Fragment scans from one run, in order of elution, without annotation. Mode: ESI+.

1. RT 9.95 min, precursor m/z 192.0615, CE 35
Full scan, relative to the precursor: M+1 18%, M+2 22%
71.009: 5
84.977: 2
148.905: 3
150.951: 47
162.158: 13
164.099: 100
165.984: 13
169.060: 7
173.938: 16

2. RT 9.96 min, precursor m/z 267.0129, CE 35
225.901: 100
243.705: 19

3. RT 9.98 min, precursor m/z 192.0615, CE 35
82.919: 5
95.098: 5
146.149: 15
150.957: 5
160.188: 4
163.936: 100
169.024: 7
170.862: 6
173.955: 14
180.113: 9

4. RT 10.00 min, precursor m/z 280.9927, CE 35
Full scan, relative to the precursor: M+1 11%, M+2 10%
235.143: 1
239.888: 100
252.999: 2

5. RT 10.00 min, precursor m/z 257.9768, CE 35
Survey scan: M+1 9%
198.988: 100
211.154: 9
212.039: 11
213.001: 4
214.028: 6
216.076: 12
216.948: 41
234.016: 8
238.955: 16
240.014: 62

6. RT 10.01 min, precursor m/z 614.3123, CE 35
214.883: 9
469.092: 5
499.065: 7
499.979: 8
556.940: 6
567.866: 100
584.404: 8
585.041: 11
585.722: 17
586.884: 7

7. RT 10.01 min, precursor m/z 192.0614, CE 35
151.018: 62
163.988: 100
166.091: 11
174.199: 16
177.022: 11

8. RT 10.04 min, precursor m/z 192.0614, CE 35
109.128: 10
119.123: 5
136.037: 100
146.183: 13
151.032: 42
163.968: 82
168.856: 17
171.220: 39
172.117: 27
173.173: 9

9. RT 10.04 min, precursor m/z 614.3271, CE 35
469.120: 3
499.907: 5
501.135: 4
556.819: 3
557.931: 3
567.872: 100
568.982: 4
584.122: 4
585.230: 39
586.673: 5

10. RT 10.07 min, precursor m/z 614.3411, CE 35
214.907: 4
459.084: 5
499.996: 4
500.996: 4
567.873: 100
568.909: 13
584.175: 5
585.221: 26
586.165: 11
596.050: 4

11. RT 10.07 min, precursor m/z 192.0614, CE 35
104.938: 14
128.051: 15
129.090: 11
148.016: 13
150.916: 95
155.840: 11
164.020: 100
170.972: 14
173.883: 88
177.022: 21

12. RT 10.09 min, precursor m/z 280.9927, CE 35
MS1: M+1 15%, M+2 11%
223.887: 1
235.053: 3
237.065: 4
239.864: 100
245.020: 2
252.993: 4
257.258: 6
263.171: 3
265.207: 4
271.069: 1

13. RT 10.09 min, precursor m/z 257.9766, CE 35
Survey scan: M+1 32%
198.897: 100
212.035: 9
213.767: 2
214.829: 3
216.186: 13
216.993: 76
230.019: 3
234.855: 15
239.016: 6
239.982: 33

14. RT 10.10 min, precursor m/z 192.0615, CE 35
146.056: 48
147.984: 18
150.034: 27
151.000: 100
156.181: 21
157.950: 35
164.092: 71
173.119: 32
174.021: 52
175.064: 18

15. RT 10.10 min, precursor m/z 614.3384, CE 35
459.034: 7
460.011: 4
499.998: 12
567.896: 100
568.952: 28
584.131: 7
585.066: 32
585.715: 20
586.786: 18
595.869: 4

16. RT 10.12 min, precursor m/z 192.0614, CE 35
82.045: 7
106.105: 9
150.931: 58
156.118: 100
161.139: 12
163.970: 27
171.926: 9
173.947: 76
177.030: 51
186.833: 9

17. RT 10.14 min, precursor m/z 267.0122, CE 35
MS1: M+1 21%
225.866: 100
243.195: 4
243.862: 19

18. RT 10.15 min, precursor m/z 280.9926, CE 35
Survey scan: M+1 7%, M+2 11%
121.024: 1
227.194: 1
235.192: 1
237.121: 2
239.816: 100
245.121: 1
253.061: 3
263.155: 7
265.184: 2

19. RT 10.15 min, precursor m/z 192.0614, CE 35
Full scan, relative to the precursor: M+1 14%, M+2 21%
145.947: 16
147.968: 14
150.969: 100
155.020: 11
156.141: 39
164.115: 34
168.825: 5
174.007: 25
177.011: 21
180.178: 10

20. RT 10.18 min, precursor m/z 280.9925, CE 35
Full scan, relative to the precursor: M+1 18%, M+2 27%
199.203: 2
235.110: 1
237.013: 3
239.789: 100
253.112: 2
256.775: 3
257.809: 8
263.089: 6
265.162: 5
267.129: 2

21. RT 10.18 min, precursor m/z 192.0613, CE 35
119.127: 5
135.982: 15
146.057: 4
150.929: 100
156.122: 26
163.897: 14
173.961: 22
177.064: 14
180.008: 15
180.980: 4

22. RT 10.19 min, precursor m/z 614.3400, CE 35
498.917: 14
500.989: 24
567.950: 100
568.991: 16
585.084: 28
586.799: 36
588.501: 21
591.108: 22
595.907: 21
601.427: 17

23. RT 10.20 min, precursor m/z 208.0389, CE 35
134.052: 11
138.001: 42
152.025: 37
162.030: 13
166.973: 100
184.957: 21
186.999: 23
189.997: 27
195.861: 13
199.102: 16

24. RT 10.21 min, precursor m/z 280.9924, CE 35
211.005: 1
235.275: 1
236.993: 4
239.757: 100
255.909: 1
256.940: 2
263.038: 9
265.120: 4
266.135: 1
273.253: 2

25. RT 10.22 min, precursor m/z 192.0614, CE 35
135.966: 9
148.003: 9
149.970: 37
150.936: 100
164.102: 32
171.205: 26
172.883: 5
173.972: 19
176.902: 8
179.895: 15

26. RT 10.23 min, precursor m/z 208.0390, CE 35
152.137: 16
160.872: 6
162.023: 18
163.907: 8
167.002: 100
179.823: 8
184.955: 32
187.071: 11
190.079: 40
196.007: 14

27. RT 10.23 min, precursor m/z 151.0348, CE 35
109.921: 100
127.866: 6

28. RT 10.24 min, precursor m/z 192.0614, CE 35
118.941: 3
136.159: 7
149.910: 44
150.941: 100
156.107: 27
163.065: 3
163.920: 25
171.191: 15
173.855: 25
177.045: 10

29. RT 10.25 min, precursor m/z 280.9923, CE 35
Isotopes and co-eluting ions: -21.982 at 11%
235.107: 2
237.136: 2
239.189: 9
239.913: 100
244.154: 3
257.280: 5
257.882: 3
260.267: 3
263.145: 9
265.047: 6

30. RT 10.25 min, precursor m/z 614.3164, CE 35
459.892: 30
467.863: 21
500.909: 55
567.923: 100
568.958: 23
590.961: 16
595.805: 58
601.126: 39
604.644: 18
609.093: 55

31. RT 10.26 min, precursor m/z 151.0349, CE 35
109.909: 100
127.877: 6

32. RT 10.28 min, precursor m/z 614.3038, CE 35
444.215: 42
459.223: 39
555.649: 40
567.905: 87
569.069: 41
573.526: 35
593.775: 100
595.763: 71
597.103: 28
599.279: 90

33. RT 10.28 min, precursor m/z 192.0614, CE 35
118.928: 10
145.914: 11
149.887: 41
150.889: 100
156.197: 7
164.023: 24
171.157: 20
174.078: 18
176.912: 21
179.982: 11

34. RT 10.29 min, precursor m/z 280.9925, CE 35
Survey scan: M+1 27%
217.174: 2
235.083: 2
236.950: 3
239.858: 100
253.302: 2
259.978: 2
262.973: 9
265.064: 6
266.304: 1
271.998: 3

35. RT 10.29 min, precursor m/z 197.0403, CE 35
104.925: 35
118.977: 15
138.959: 6
141.015: 6
150.988: 100
153.058: 6
154.138: 5
155.932: 38
179.069: 25
184.878: 5

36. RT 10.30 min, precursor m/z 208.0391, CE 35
138.068: 20
151.169: 6
152.155: 5
158.148: 6
162.093: 7
166.949: 100
185.002: 11
187.179: 26
190.025: 23
193.077: 8

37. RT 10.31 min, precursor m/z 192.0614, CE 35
119.012: 5
135.899: 4
149.898: 45
150.963: 100
156.193: 12
163.980: 17
171.139: 8
174.066: 10
175.042: 5
176.859: 11

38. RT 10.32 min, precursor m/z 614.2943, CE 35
458.005: 22
473.756: 23
500.902: 28
567.285: 100
568.363: 66
576.497: 33
591.453: 37
597.240: 58
599.153: 35
608.112: 41

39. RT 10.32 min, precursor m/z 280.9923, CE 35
239.817: 100
253.125: 3
258.032: 2
260.193: 3
263.168: 9
264.960: 6
269.078: 3
269.797: 2
272.136: 6
280.992: 3

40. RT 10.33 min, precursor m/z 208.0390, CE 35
105.070: 10
138.083: 53
151.124: 14
151.909: 22
161.976: 11
167.043: 100
184.956: 36
187.171: 23
189.940: 32
195.800: 15

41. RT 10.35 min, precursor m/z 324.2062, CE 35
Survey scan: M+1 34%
212.028: 3
268.158: 100

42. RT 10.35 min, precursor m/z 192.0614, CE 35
83.956: 3
135.887: 5
148.093: 8
150.025: 55
150.902: 100
156.141: 7
164.028: 14
170.896: 10
176.865: 24
180.073: 11

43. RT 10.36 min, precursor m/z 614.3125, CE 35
455.061: 32
499.320: 18
564.267: 30
568.164: 30
569.458: 31
590.698: 100
595.247: 23
596.180: 21
599.244: 29
605.327: 46

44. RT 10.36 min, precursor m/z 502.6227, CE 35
331.275: 43
388.043: 22
413.880: 35
456.211: 32
459.941: 61
473.000: 60
479.398: 100
484.911: 63
487.441: 39
492.815: 35

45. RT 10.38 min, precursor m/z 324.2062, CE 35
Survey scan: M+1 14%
212.095: 3
268.162: 100

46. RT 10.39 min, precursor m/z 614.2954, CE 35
467.370: 17
500.081: 17
549.932: 100
559.758: 30
568.081: 31
587.228: 37
590.719: 39
595.834: 41
597.328: 46
598.873: 33

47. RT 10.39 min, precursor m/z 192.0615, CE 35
118.961: 8
145.893: 6
149.870: 66
150.913: 100
156.140: 7
163.975: 25
170.827: 10
173.944: 23
176.938: 16
180.008: 10

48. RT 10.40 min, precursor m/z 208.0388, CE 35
134.055: 9
138.058: 18
151.085: 10
152.061: 10
166.876: 100
180.130: 11
184.970: 14
195.969: 9
196.799: 6
199.783: 6

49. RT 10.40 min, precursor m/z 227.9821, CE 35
172.129: 1
183.982: 1
186.952: 100
198.031: 1
200.078: 2
204.979: 2
209.979: 9
214.088: 3

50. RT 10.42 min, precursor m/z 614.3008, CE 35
499.932: 39
526.654: 25
542.184: 28
567.930: 27
591.709: 35
595.473: 67
597.333: 54
598.864: 67
602.225: 100
605.063: 41

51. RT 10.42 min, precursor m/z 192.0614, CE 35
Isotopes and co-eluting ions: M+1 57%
119.010: 5
136.022: 7
148.097: 6
149.865: 51
150.980: 100
156.005: 7
164.010: 11
174.004: 21
176.895: 30
179.976: 6

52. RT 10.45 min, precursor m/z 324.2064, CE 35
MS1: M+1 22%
212.063: 3
268.157: 100

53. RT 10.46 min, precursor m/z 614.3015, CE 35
527.400: 51
576.970: 49
590.741: 87
591.724: 53
593.062: 61
596.652: 49
598.316: 91
599.548: 100
601.154: 51
603.657: 64

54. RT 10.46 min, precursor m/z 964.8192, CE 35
468.768: 100
695.393: 35
947.147: 32

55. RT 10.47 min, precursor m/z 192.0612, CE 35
118.935: 7
145.917: 7
150.038: 46
150.986: 100
156.110: 14
164.109: 13
171.155: 34
174.035: 32
176.867: 39
179.899: 7

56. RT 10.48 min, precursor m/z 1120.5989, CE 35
343.019: 12
483.076: 13
878.186: 47
890.267: 37
990.108: 22
1051.583: 7
1102.412: 90
1107.379: 100

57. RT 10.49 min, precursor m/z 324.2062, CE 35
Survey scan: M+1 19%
212.086: 3
268.190: 100

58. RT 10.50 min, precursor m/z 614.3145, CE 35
469.098: 32
504.200: 51
514.293: 24
550.462: 60
559.939: 50
568.035: 43
587.492: 58
590.382: 44
591.295: 69
596.261: 100

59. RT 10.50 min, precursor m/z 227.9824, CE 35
186.927: 100
200.058: 1
204.874: 3
210.149: 5
211.071: 1

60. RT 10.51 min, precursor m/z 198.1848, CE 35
68.889: 50
80.916: 46
82.958: 100
92.913: 32
95.093: 39
96.954: 81
106.992: 42
110.929: 40
121.110: 37
156.834: 97

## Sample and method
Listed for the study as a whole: Petroselinum crispum, blank sample
Mass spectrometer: LTQ-FT (Thermo Fisher Scientific)
Run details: tissue: shoot; organism: Petroselinum crispum; cultivar: Paramount; treatment: cultivation shelf grown
Title: LC-MS analysis of parsley
